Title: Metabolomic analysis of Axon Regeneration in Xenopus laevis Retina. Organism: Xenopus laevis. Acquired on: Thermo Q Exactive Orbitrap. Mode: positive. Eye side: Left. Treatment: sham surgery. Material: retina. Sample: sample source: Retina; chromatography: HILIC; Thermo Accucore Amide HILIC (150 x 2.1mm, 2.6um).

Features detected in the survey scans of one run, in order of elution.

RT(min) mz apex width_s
3.12 195.0985 1.4e5 7
3.12 136.0479 1.4e5 4
3.12 348.3251 1.4e5 5
3.12 182.1900 1.4e5 4
3.12 348.2094 1.4e5 7
3.12 400.3411 1.4e5 7
3.12 268.2111 1.3e5 5
3.12 272.2576 1.3e5 4
3.12 378.3026 1.3e5 4
3.12 127.1229 1.3e5 5
3.12 830.5684 1.3e5 5
3.12 193.1331 1.3e5 4
3.12 256.1747 1.3e5 7
3.12 230.1646 1.3e5 4
3.12 251.1846 1.3e5 4
3.12 564.3575 1.2e5 6
3.12 186.1484 1.2e5 5
3.12 906.5985 1.2e5 6
3.12 305.1562 1.2e5 5
3.12 495.0892 1.2e5 5
3.12 270.2784 1.1e5 7
3.12 365.1563 1.1e5 5
3.12 936.6202 1.1e5 5
3.12 414.3355 1.1e5 5
3.12 250.1040 1.1e5 7
3.12 152.0217 1.1e5 4
3.12 132.0030 1.1e5 5
3.12 194.1284 1.1e5 4
3.12 387.0860 1.1e5 5
3.12 198.0973 1.1e5 4
3.12 124.0869 1.1e5 7
3.12 200.0538 1.0e5 4
3.12 165.1383 1.0e5 4
3.12 314.3045 1.0e5 5
3.12 195.1223 1.0e5 4
3.12 349.1823 1.0e5 5
3.12 166.0720 1.0e5 5
3.12 318.2782 9.9e4 4
3.12 398.3254 9.8e4 7
3.12 497.2345 9.5e4 5
3.12 202.1797 9.4e4 7
3.12 342.3358 9.4e4 7
3.12 448.3409 9.2e4 7
3.12 144.1380 8.7e4 5
3.12 160.1329 8.6e4 5
3.12 215.1862 8.6e4 4
3.12 188.1641 8.6e4 5
3.12 527.3103 8.5e4 7
3.14 804.5518 9.1e5 5
3.14 732.5520 6.6e5 4
3.14 780.5519 5.6e5 5
3.14 324.1502 4.4e5 4
3.14 352.1814 2.8e5 4
3.14 758.5675 2.8e5 4
3.14 864.6204 2.6e5 4
3.14 158.1536 2.6e5 5
3.14 782.5689 2.3e5 5
3.14 308.2423 1.8e5 5
3.14 778.5361 1.5e5 5
3.14 240.1799 1.5e5 3
3.14 730.5362 1.4e5 4
3.14 113.1058 1.1e5 5
3.14 296.2424 1.1e5 4
3.14 339.2001 1.1e5 4
3.14 222.1694 1.0e5 4
3.14 734.5688 1.0e5 5
3.14 250.2006 8.8e4 5
3.14 792.5879 8.7e4 5
3.26 88.1124 2.9e5 4
3.26 95.0607 1.2e5 4
3.27 732.5517 7.4e5 8
3.27 298.3096 5.8e5 7
3.27 285.3336 5.7e5 7
3.27 760.5832 5.6e5 9
3.27 114.0662 5.5e5 7
3.27 263.0881 4.5e5 7
3.27 304.2989 4.5e5 7
3.27 353.1442 4.3e5 7
3.27 79.9902 4.2e5 3
3.27 360.3613 4.1e5 7
3.27 146.1172 3.8e5 7
3.27 132.1017 3.7e5 7
3.27 167.1539 3.3e5 7
3.27 282.3147 3.3e5 7
3.27 256.2991 2.8e5 7
3.27 116.1070 2.6e5 7
3.27 300.3252 2.5e5 7
3.27 210.1483 2.3e5 7
3.27 167.1175 2.0e5 7
3.27 273.1664 1.7e5 7
3.27 277.1133 1.7e5 7
3.27 576.4088 1.7e5 8
3.27 178.0719 1.5e5 6
3.27 146.9800 1.5e5 7
3.27 864.6201 1.5e5 6
3.27 782.5677 1.5e5 7
3.27 346.3094 1.4e5 7
3.27 126.1276 1.4e5 7
3.27 217.1041 1.3e5 7
3.27 296.2939 1.3e5 7
